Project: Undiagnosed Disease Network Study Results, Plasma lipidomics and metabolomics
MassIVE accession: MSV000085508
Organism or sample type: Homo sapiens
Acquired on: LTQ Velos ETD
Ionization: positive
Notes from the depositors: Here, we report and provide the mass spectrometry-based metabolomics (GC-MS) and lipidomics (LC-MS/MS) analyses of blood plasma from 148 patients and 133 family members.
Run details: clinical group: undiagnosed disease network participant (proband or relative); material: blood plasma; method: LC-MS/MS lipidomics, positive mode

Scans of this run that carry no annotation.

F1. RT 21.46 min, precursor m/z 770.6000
mass	Relative [%]
183.990	100
504.250	5
506.315	2
530.375	4
629.468	22
709.622	9
710.472	80
711.443	32

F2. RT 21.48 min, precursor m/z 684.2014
mass	Relative [%]
147.066	10
149.045	32
167.056	4
207.032	10
209.012	2
221.085	48
223.064	7
225.043	29
239.095	13
266.999	10
281.051	19
285.010	19
295.104	3
299.062	13
324.986	4
341.018	100
355.070	64
359.029	73
400.985	18
415.036	3
418.996	6
429.089	30
475.004	8
489.057	2

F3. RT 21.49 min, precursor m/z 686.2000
mass	Relative [%]
147.066	15
149.045	58
151.042	10
167.055	8
207.032	16
221.084	75
222.085	18
223.080	20
225.043	42
226.043	11
227.040	13
239.095	22
266.999	13
281.051	25
282.050	10
283.049	12
285.010	21
287.007	12
299.062	16
301.058	10
341.018	93
342.018	53
343.016	100
355.070	65
356.071	36
357.068	73
359.029	72
360.029	39
361.026	74
400.985	12
401.985	9
402.982	25
429.088	31
430.089	21
431.087	57
477.002	13

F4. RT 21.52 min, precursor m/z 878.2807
mass	Relative [%]
237.012	26
311.032	4
533.136	2
607.052	7
828.528	21
829.142	100

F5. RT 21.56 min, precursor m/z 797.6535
mass	Relative [%]
183.991	100
184.932	5
655.551	2
656.524	7
737.482	9
738.436	6
779.553	15

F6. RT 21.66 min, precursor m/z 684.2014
mass	Relative [%]
147.066	10
149.045	30
167.056	3
207.032	9
221.084	45
223.064	6
225.043	24
239.095	15
266.284	22
266.999	8
281.051	18
285.010	17
292.300	3
295.103	3
299.062	13
324.986	3
341.018	100
355.070	70
359.029	73
400.984	16
415.038	4
418.994	5
429.089	42
475.002	7
489.060	2

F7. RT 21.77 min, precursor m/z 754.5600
mass	Relative [%]
295.219	2
361.193	15
362.214	26
363.207	16
392.244	68
393.211	100
394.195	54
613.469	2
735.520	3
736.480	27

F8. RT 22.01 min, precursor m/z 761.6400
mass	Relative [%]
183.995	100
185.017	31
186.002	14
742.726	3
743.590	18

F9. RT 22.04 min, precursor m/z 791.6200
mass	Relative [%]
125.000	4
184.073	100
185.077	31
186.078	19
187.081	2

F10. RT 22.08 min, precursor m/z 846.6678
mass	Relative [%]
184.074	3
504.412	2
661.564	35
663.440	4
787.438	35
788.488	100
789.113	4
816.373	2

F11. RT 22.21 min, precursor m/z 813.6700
mass	Relative [%]
184.044	100
184.997	25
186.066	9
794.824	6
795.746	21

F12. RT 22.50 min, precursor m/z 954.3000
mass	Relative [%]
163.061	4
207.068	2
223.064	5
237.080	100
238.080	25
239.076	18
311.098	5

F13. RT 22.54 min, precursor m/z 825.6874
mass	Relative [%]
184.003	100
184.920	5
642.610	3
765.503	9
766.474	14
795.390	4
796.245	4
807.588	14

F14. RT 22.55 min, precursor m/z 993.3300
mass	Relative [%]
354.155	28
441.381	16
459.298	12
479.239	13
518.470	21
677.423	12
687.925	12
701.432	11
711.797	22
723.633	23
724.563	11
756.853	11
765.431	16
807.274	13
811.422	27
821.618	65
822.710	80
826.590	13
844.909	11
855.520	12
860.840	16
873.613	32
879.669	19
905.845	11
907.722	18
908.856	28
918.848	22
921.614	22
930.409	21
933.530	60
947.766	26
950.196	23
974.863	70
975.635	100
976.700	67
985.070	11

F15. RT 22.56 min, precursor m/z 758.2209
mass	Relative [%]
147.066	18
149.045	59
167.055	7
184.073	15
207.032	9
221.084	47
223.064	4
225.043	28
239.095	15
266.999	7
281.051	100
285.010	12
295.103	3
299.062	66
326.966	12
341.018	68
344.977	15
355.070	48
359.029	50
400.984	5
415.037	57
429.089	19
460.953	3
475.003	8
503.108	5

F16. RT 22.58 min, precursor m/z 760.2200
mass	Relative [%]
147.066	12
149.045	41
151.041	6
184.073	100
207.032	4
221.084	33
222.085	8
223.080	8
225.043	15
239.095	9
281.051	54
282.051	20
283.048	26
295.102	4
299.061	39
300.062	13
301.059	16
328.963	4
341.017	27
342.018	16
343.015	22
344.975	5
355.070	24
356.071	12
357.068	22
359.029	20
360.029	14
361.026	17
415.037	25
416.037	17
417.035	31
429.088	10
430.088	8
431.086	17
477.003	5
505.105	9

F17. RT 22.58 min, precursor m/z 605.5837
mass	Relative [%]
299.198	82
300.224	3
345.343	6
346.270	80
569.656	8
570.480	98
588.436	100

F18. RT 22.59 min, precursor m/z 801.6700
mass	Relative [%]
184.048	100
185.038	22
186.059	7
782.659	8
783.654	19

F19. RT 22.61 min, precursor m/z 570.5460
mass	Relative [%]
121.015	4
123.017	5
125.078	2
134.966	11
135.990	3
137.010	6
149.110	6
153.089	2
163.083	4
165.183	3
172.101	4
207.147	6
225.098	49
254.236	27
271.224	10
272.232	100
273.297	3
283.190	3
299.190	42
310.275	2
328.258	19
496.394	9
514.431	2
553.500	3

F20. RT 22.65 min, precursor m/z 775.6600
mass	Relative [%]
184.013	100
185.038	30
186.058	9
650.669	2
651.688	2
756.630	6
757.631	16

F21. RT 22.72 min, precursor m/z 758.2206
mass	Relative [%]
147.066	17
149.045	56
167.056	8
184.073	100
185.077	3
207.032	8
209.010	2
221.084	50
223.064	3
225.043	26
239.095	16
250.254	2
266.998	5
281.051	98
285.010	10
295.103	3
299.062	64
326.965	11
341.018	63
344.976	14
355.070	46
359.029	47
400.985	6
415.037	54
429.088	18
475.003	8
503.108	4
598.594	8
616.605	2

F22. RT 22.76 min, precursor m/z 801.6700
mass	Relative [%]
184.023	100
184.987	18
186.018	4
782.646	17
783.610	13

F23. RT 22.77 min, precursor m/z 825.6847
mass	Relative [%]
184.024	100
185.004	16
518.871	2
685.507	5
703.471	3
766.568	4
767.596	14
783.452	25
796.329	6
797.015	2
797.645	2
808.641	25
817.237	2

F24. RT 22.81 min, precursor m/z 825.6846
mass	Relative [%]
183.996	100
184.785	3
642.609	2
765.575	10
766.546	25
795.433	5
796.437	4
807.610	24

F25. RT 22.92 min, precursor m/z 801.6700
mass	Relative [%]
183.981	100
184.964	19
185.950	4
782.618	8
783.556	14

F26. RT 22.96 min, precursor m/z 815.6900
mass	Relative [%]
184.020	100
185.030	26
186.015	9
691.704	2
796.642	5
797.654	32

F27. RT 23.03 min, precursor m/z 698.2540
mass	Relative [%]
147.066	15
149.045	49
167.055	6
207.032	23
209.011	4
221.084	100
225.043	65
239.095	30
281.051	40
295.103	28
299.062	28
341.017	3
355.070	10
369.122	10

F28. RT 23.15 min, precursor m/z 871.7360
mass	Relative [%]
250.163	3
268.144	21
269.082	6
405.429	2
426.347	5
455.338	2
464.150	4
523.424	3
572.583	2
633.335	5
687.327	6
688.580	91
689.606	24
709.950	4
748.640	6
779.503	3
787.607	24
788.709	3
791.740	3
801.710	4
811.139	8
811.798	10
812.423	52
813.555	100
825.926	16
826.629	12
835.812	3
836.702	7
839.917	5
842.046	7
842.685	4
852.621	3
853.807	23
854.694	5
858.228	6
862.746	3

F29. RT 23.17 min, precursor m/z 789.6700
mass	Relative [%]
183.982	100
184.964	20
185.971	4
770.504	12
771.561	14

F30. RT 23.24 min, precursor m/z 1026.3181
mass	Relative [%]
237.055	13
311.179	3
681.154	5
755.129	9
976.371	17
977.194	100

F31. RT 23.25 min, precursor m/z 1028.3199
mass	Relative [%]
149.043	2
163.060	3
223.064	6
225.046	2
237.080	100
238.080	21
239.076	13
311.100	6

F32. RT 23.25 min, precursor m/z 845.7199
mass	Relative [%]
98.105	3
104.107	12
179.889	4
184.073	100
185.077	8
209.247	3
243.038	4
256.813	4
264.270	5
295.210	4
298.764	4
360.123	3
388.200	4
416.720	4
492.296	7
520.835	5
521.324	7
521.831	10
539.070	5
612.610	13
613.616	7
619.598	4
626.532	5
630.605	5
656.823	4
735.070	4
815.787	5

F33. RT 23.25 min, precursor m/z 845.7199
mass	Relative [%]
184.088	11
268.196	9
460.309	5
491.728	5
520.924	9
521.881	14
530.121	21
530.882	8
543.368	7
612.669	5
613.630	4
630.581	48
631.604	31
637.423	5
638.447	10
657.666	6
662.517	7
675.838	7
754.695	8
761.568	4
769.761	5
785.457	10
786.532	14
787.519	5
789.329	4
797.679	7
799.697	4
807.052	7
807.718	4
810.913	4
811.825	4
816.084	64
817.130	9
827.722	27
836.349	100
837.147	58

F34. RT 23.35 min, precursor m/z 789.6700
mass	Relative [%]
184.000	100
184.990	24
186.014	10
770.583	4
771.568	18

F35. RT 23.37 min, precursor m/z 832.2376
mass	Relative [%]
147.066	9
149.045	30
167.056	4
184.073	5
207.032	5
221.085	48
225.043	17
239.095	15
266.999	11
281.051	50
285.010	20
295.103	2
299.062	32
326.966	6
341.018	27
344.977	7
355.070	100
359.029	18
400.985	14
415.037	24
418.995	3
429.089	7
489.054	3
612.608	6
630.620	3

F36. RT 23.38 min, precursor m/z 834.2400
mass	Relative [%]
147.066	15
149.045	57
207.032	7
221.084	69
222.085	15
223.081	14
225.043	25
227.039	6
239.095	19
266.998	14
281.051	56
282.052	20
283.048	18
285.010	20
286.009	8
287.007	8
299.062	35
300.062	16
301.059	14
326.965	6
341.018	26
342.016	10
343.015	18
344.976	6
355.070	100
356.070	44
357.067	67
359.029	16
360.029	9
361.026	10
400.985	9
402.983	10
415.035	21
416.039	10
417.035	23
613.613	8

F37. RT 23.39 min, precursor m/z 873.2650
mass	Relative [%]
813.638	5
814.557	13
815.505	100
816.149	4
835.608	8
843.887	30
844.698	8
855.602	5
856.715	4

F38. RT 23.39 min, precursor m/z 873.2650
mass	Relative [%]
309.315	3
426.422	2
569.389	2
586.390	2
613.038	5
616.355	2
689.632	8
690.557	3
710.560	8
731.606	5
743.731	2
812.667	7
813.529	100
814.564	71
829.703	4
835.498	9
838.652	3
843.497	18
854.697	24
855.687	16
856.730	4
864.426	3

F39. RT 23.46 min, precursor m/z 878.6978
mass	Relative [%]
184.003	100
590.485	5
694.614	3
695.549	9
819.594	4
860.564	5
861.600	2

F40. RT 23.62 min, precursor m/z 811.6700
mass	Relative [%]
146.982	11
184.073	21
606.618	2
627.587	6
628.600	57
751.579	8
752.592	100
811.667	28
